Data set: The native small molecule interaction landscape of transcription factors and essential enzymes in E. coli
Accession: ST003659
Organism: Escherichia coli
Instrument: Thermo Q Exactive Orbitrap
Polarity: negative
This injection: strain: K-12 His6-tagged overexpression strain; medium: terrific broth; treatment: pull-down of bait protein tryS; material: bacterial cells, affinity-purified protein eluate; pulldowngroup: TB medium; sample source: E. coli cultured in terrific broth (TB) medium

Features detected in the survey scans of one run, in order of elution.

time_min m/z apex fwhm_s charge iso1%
6.21 235.953 7.4e4 52 - -
6.21 327.181 6.7e4 9 - -
6.21 130.086 5.3e4 393 - -
6.21 118.997 3.6e4 71 - -
6.21 297.170 3.5e4 13 - -
6.21 290.893 3.4e4 25 - -
6.21 196.894 3.3e4 19 - -
6.21 196.884 2.4e4 6 - -
6.21 158.992 2.2e4 30 - -
6.21 219.050 1.8e4 28 - -
6.21 134.864 1.8e4 13 - -
6.21 269.077 1.7e4 19 - -
6.21 209.118 1.7e4 11 - -
6.24 256.846 6.4e4 67 - -
6.26 193.089 1.2e5 5 - -
6.26 187.133 3.6e4 126 - -
6.26 218.852 3.5e4 64 - -
6.26 372.808 3.0e4 15 - -
6.28 400.762 3.9e4 55 - -
6.28 394.763 2.2e4 6 - -
6.28 275.150 2.0e4 20 - -
6.28 187.115 1.9e4 36 - -
6.28 167.107 1.9e4 9 - -
6.32 162.018 2.1e4 294 - -
6.34 236.979 9.4e4 11 - -
6.34 307.155 3.0e4 6 - -
6.34 214.071 2.5e4 241 - -
6.36 255.196 6.7e4 50 - -
6.36 286.002 4.9e4 70 - -
6.36 146.081 3.5e4 330 - -
6.36 176.894 3.3e4 47 - -
6.36 351.860 3.2e4 21 - -
6.36 399.762 2.7e4 21 - -
6.36 357.228 2.6e4 15 - -
6.36 387.202 2.2e4 27 - -
6.38 118.931 9.9e4 77 - -
6.38 218.104 6.9e4 9 - -
6.38 274.880 6.7e4 47 - -
6.38 340.795 6.2e4 48 - -
6.38 270.904 6.0e4 54 - -
6.38 294.982 5.8e4 15 - -
6.38 369.300 4.9e4 8 - -
6.38 337.796 4.8e4 55 - -
6.38 270.888 4.4e4 43 - -
6.38 334.797 3.7e4 51 - -
6.38 146.992 3.3e4 129 - -
6.38 398.761 3.2e4 35 - -
6.38 318.848 2.9e4 19 - -
6.38 162.913 2.8e4 34 - -
6.38 397.762 2.7e4 33 - -
6.38 240.087 2.2e4 21 - -
6.38 212.092 2.2e4 48 - -
6.38 314.033 2.1e4 8 - -
6.38 152.070 2.1e4 234 - -
6.38 150.956 2.1e4 11 - -
6.38 293.124 2.0e4 9 - -
6.40 230.986 1.2e5 14 - -
6.40 241.976 6.9e4 64 - -
6.40 116.894 3.6e4 79 - -
6.40 285.207 3.5e4 45 - -
6.40 242.066 3.2e4 184 - -
6.40 146.045 2.4e4 262 - -
6.40 165.058 2.3e4 27 - -
6.45 338.795 4.5e4 57 - -
6.45 197.902 2.6e4 30 - -
6.47 209.154 3.8e4 19 - -
6.47 195.138 2.5e4 21 - -
6.47 336.795 2.4e4 20 - -
6.47 150.008 2.2e4 8 - -
6.49 236.105 1.1e5 5 - -
6.49 221.154 7.3e4 5 - -
6.49 149.063 2.9e4 185 - -
6.49 144.102 2.1e4 30 - -
6.51 295.155 4.4e4 9 - -
6.51 225.149 4.1e4 24 - -
6.53 250.144 8.3e4 11 - -
6.53 147.083 6.7e4 39 - -
6.53 162.959 2.5e4 16 - -
6.53 299.186 2.4e4 29 - -
6.55 341.233 4.4e4 20 - -
6.55 151.987 3.8e4 86 - -
6.55 177.094 3.2e4 30 - -
6.57 262.976 1.0e5 6 - -
6.57 241.180 4.2e4 76 - -
6.57 397.186 3.7e4 6 - -
6.57 242.220 2.3e4 16 - -
6.57 128.070 2.3e4 295 - -
6.59 280.983 1.0e5 9 - -
6.59 344.979 9.7e4 9 - -
6.59 355.204 5.3e4 11 - -
6.59 217.180 3.4e4 5 - -
6.59 152.985 2.7e4 141 - -
6.61 411.348 5.6e4 5 - -
6.61 170.995 5.0e4 158 - -
6.61 247.118 2.4e4 28 - -
6.61 198.149 2.2e4 6 - -
6.63 241.870 5.0e4 62 - -
6.63 311.223 3.8e4 52 - -
6.63 235.871 3.6e4 53 - -
6.63 227.985 3.2e4 41 - -
6.63 339.796 3.2e4 44 - -
6.63 415.233 2.9e4 9 - -
6.63 242.867 2.7e4 29 - -
6.63 342.798 2.6e4 31 - -
6.63 195.029 2.2e4 9 - -
6.63 153.966 1.9e4 15 - -
6.65 187.112 4.4e4 5 - -
6.65 301.038 3.5e4 36 - -
6.65 262.852 2.7e4 40 - -
6.65 127.002 2.4e4 136 - -
6.65 194.988 2.3e4 35 - -
6.68 279.917 1.0e5 9 - -
6.68 133.067 2.6e4 21 - -
6.68 371.207 2.2e4 6 - -
6.70 197.154 5.6e4 15 - -
6.70 325.238 3.7e4 9 - -
6.72 399.275 4.1e4 8 - -
6.72 261.819 2.8e4 34 - -
6.74 380.032 4.3e4 39 - -
6.74 168.102 2.5e4 29 - -
6.74 331.000 2.4e4 19 - -
6.76 394.975 6.5e4 5 - -
6.76 228.983 3.1e4 24 - -
6.76 269.175 2.4e4 38 - -
6.76 224.027 2.4e4 48 - -
6.78 341.196 2.4e4 18 - -
6.80 383.280 6.4e4 17 - -
6.80 248.080 6.1e4 15 - -
6.80 453.395 5.1e4 5 - -
6.80 327.254 4.8e4 7 - -
6.80 315.254 3.9e4 12 - -
6.80 165.058 2.6e4 19 - -
6.80 353.269 2.4e4 6 - -
6.80 389.181 1.9e4 11 - -
6.82 194.071 1.1e5 7 - -
6.82 177.040 9.1e4 21 - -
6.82 261.222 2.6e4 245 - -
6.84 191.110 4.6e4 22 - -
6.84 150.008 4.4e4 11 - -
6.84 235.097 3.3e4 5 - -
6.84 185.111 3.0e4 12 - -
6.84 139.002 3.0e4 241 - -
6.84 225.149 2.3e4 9 - -
6.84 187.115 2.2e4 11 - -
6.86 555.260 5.6e4 5 - -
6.86 474.966 3.9e4 7 - -
6.86 173.099 3.1e4 34 - -
6.86 150.055 2.5e4 17 - -
6.88 475.246 7.7e4 6 - -
6.88 197.117 3.3e4 279 - -
6.88 140.985 2.8e4 14 - -
6.90 387.311 4.7e4 5 - -
6.90 245.154 4.2e4 9 - -
6.90 257.066 3.1e4 57 - -
6.90 145.013 3.1e4 78 - -
6.90 214.071 2.7e4 16 - -
6.90 311.259 2.6e4 5 - -
6.93 277.144 1.3e5 7 - -
6.93 212.165 4.8e4 5 - -
6.93 405.249 2.8e4 7 - -
6.93 283.228 2.7e4 11 - -
6.93 209.081 2.7e4 49 - -
6.93 118.040 2.4e4 15 - -
6.95 161.099 7.5e4 29 - -
6.95 225.185 4.4e4 11 - -
6.95 244.997 4.2e4 20 - -
6.95 229.127 3.1e4 47 - -
6.95 144.054 2.4e4 5 - -
6.97 367.285 6.0e4 7 - -
6.97 277.180 5.4e4 11 - -
6.97 116.961 3.5e4 77 - -
6.97 149.951 3.3e4 74 - -
6.97 162.913 2.6e4 16 - -
6.99 205.126 5.6e4 22 - -
6.99 191.055 4.5e4 218 - -
6.99 385.296 3.8e4 10 - -
6.99 284.974 3.3e4 35 - -
6.99 153.018 3.0e4 29 - -
6.99 110.023 2.9e4 171 - -
6.99 295.227 2.8e4 7 - -
6.99 180.066 2.4e4 6 - -
7.01 441.322 5.3e4 5 - -
7.01 341.197 3.6e4 16 - -
7.01 339.145 2.4e4 9 - -
7.01 161.035 2.3e4 229 - -
7.03 249.149 4.7e4 10 - -
7.03 495.441 3.9e4 5 - -
7.05 163.075 1.2e5 99 - -
7.05 163.039 4.3e4 357 - -
7.07 425.327 6.6e4 7 - -
7.07 182.045 3.6e4 77 - -
7.07 157.032 3.3e4 22 - -
7.07 270.888 3.0e4 10 - -
7.09 214.832 1.0e5 85 - -
7.09 212.834 9.7e4 79 - -
7.09 127.896 9.2e4 99 - -
7.09 169.848 9.1e4 97 - -
7.09 137.891 8.9e4 112 - -
7.09 167.850 6.1e4 103 - -
7.09 216.830 5.4e4 47 - -
